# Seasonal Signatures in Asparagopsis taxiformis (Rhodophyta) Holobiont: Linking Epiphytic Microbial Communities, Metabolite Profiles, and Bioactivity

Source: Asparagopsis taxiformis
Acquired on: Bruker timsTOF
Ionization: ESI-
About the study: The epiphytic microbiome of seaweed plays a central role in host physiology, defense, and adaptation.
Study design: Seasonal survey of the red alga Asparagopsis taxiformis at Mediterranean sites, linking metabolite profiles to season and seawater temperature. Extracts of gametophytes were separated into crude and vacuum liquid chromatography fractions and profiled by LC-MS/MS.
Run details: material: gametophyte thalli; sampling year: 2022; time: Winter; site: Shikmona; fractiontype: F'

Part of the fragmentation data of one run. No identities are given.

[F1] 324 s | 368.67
158.85=100%; 160.84=21%; 126.90=13%

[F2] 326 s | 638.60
126.90=100%; 322.84=93%; 324.83=82%; 216.83=69%; 320.82=64%; 324.84=64%; 320.84=61%

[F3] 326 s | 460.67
366.73=100%; 253.19=82%

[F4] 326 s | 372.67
160.84=100%; 162.84=48%; 158.85=25%

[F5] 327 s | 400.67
298.90=100%

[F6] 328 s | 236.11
177.09=100%

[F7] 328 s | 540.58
126.90=100%

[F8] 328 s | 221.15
221.15=100%; 149.09=30%

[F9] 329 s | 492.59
182.82=100%; 332.75=100%; 230.98=85%

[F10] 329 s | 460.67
366.73=100%

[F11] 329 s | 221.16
221.15=100%; 116.93=62%

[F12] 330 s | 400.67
180.10=100%

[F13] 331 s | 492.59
126.90=100%

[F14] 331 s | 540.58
126.91=100%

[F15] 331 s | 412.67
331.83=100%

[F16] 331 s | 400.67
145.02=100%

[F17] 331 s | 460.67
366.73=100%

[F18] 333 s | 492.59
180.83=100%; 103.01=77%

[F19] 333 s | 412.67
182.83=100%

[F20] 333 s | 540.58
182.83=100%; 346.13=81%

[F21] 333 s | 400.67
126.91=100%

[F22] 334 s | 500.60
400.87=100%

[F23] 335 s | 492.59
126.91=100%; 250.92=92%

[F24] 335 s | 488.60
126.91=100%

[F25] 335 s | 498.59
496.59=100%; 414.66=75%; 126.91=71%; 418.72=56%; 498.59=49%; 498.69=44%; 164.90=42%; 332.74=36%

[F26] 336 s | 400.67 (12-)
322.75=100%; 320.76=68%; 402.67=57%; 126.90=50%; 1225.08=44%; 1395.91=42%; 215.91=39%; 1195.00=36%; 400.67=35%

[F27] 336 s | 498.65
126.91=100%; 376.77=65%; 418.73=64%

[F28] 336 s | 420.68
126.90=100%; 218.86=24%

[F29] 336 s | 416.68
158.85=100%; 160.84=75%

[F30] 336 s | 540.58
126.91=100%

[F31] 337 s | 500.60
500.65=100%; 112.99=96%; 498.65=92%; 126.91=82%; 418.72=65%; 182.82=34%; 406.74=34%

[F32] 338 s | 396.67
236.11=100%

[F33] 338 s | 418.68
126.91=100%; 160.84=90%; 336.81=33%

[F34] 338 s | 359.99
254.94=100%; 264.05=63%; 248.06=57%; 359.99=53%; 249.03=36%

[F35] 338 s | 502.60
112.99=100%; 126.90=85%; 399.11=41%; 118.91=36%

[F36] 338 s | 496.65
126.91=100%

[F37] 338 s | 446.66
126.90=100%; 158.85=25%; 160.84=23%; 370.68=5%

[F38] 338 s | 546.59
126.90=100%

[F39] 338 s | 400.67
126.90=100%

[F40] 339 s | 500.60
126.90=100%; 184.82=36%

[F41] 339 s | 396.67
221.16=100%; 294.90=100%

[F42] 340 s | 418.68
126.91=100%

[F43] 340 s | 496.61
119.01=100%; 252.76=70%

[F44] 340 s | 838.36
418.68=100%; 126.91=88%; 498.60=81%; 416.68=59%; 420.68=57%; 500.60=52%; 311.99=41%; 499.60=30%

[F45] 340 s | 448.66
126.91=100%; 160.84=48%; 158.85=33%; 172.84=11%; 162.84=8%; 370.67=7%; 170.84=4%

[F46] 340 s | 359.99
254.94=100%; 264.05=75%; 248.06=70%

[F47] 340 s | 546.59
126.91=100%

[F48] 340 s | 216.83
172.84=100%

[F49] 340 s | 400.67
126.91=100%; 400.87=50%

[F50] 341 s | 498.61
126.91=100%

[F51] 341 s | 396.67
182.82=100%
